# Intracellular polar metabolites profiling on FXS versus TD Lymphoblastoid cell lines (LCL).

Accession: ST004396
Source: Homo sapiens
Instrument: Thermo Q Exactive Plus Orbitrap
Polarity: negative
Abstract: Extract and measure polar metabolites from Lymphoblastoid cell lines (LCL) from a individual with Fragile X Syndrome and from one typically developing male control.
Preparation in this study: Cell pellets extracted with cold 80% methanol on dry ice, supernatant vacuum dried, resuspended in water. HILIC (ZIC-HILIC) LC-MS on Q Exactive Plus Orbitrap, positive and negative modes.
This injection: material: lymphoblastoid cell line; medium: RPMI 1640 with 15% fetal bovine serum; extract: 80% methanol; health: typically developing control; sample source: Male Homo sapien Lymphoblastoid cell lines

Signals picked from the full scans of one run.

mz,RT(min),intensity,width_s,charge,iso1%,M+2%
73.028,16.20,2.7e5,6,-,-,-
74.023,16.20,2.6e5,6,-,-,-
224.916,16.25,7.1e4,28,-,-,-
91.029,16.28,4.0e5,7,-,-,-
73.028,16.30,2.7e5,7,-,-,-
126.030,16.30,5.3e4,41,-,-,-
264.909,16.30,5.2e4,13,-,-,-
94.003,16.33,1.6e5,9,-,-,-
140.046,16.33,1.5e5,15,-,-,-
135.030,16.33,1.2e5,18,-,-,-
137.046,16.33,9.0e4,10,-,-,-
84.019,16.33,8.8e4,9,-,-,-
147.030,16.33,8.2e4,9,-,-,-
246.930,16.33,8.2e4,16,-,-,-
132.019,16.33,7.9e4,9,-,-,-
176.046,16.33,7.7e4,31,-,-,-
205.073,16.33,7.6e4,12,-,-,-
151.062,16.33,6.9e4,23,-,-,-
98.035,16.33,6.3e4,12,-,-,-
76.003,16.33,5.9e4,10,-,-,-
352.895,16.33,5.7e4,9,1,9,-
146.054,16.33,5.5e4,31,-,-,-
154.061,16.33,4.6e4,18,-,-,-
129.029,16.33,4.5e4,12,-,-,-
91.029,16.35,4.4e5,7,-,-,-
93.008,16.35,2.5e5,10,-,-,-
158.046,16.35,1.1e5,12,-,-,-
174.078,16.35,7.0e4,10,-,-,-
182.056,16.35,5.6e4,9,-,-,-
199.062,16.35,5.1e4,7,-,-,-
286.923,16.35,5.0e4,13,-,-,-
180.077,16.35,4.3e4,10,-,-,-
370.873,16.38,6.7e4,7,-,-,-
436.845,16.38,4.4e4,9,-,-,-
80.010,16.40,2.6e5,7,-,-,-
131.035,16.40,1.9e5,6,-,-,-
157.129,16.40,5.5e4,19,-,-,-
449.844,16.40,4.8e4,7,-,-,-
356.885,16.40,4.5e4,9,-,-,-
409.868,16.40,4.9e4,7,2,35,-
73.028,16.42,3.2e5,6,-,-,-
197.118,16.42,4.4e4,48,-,-,-
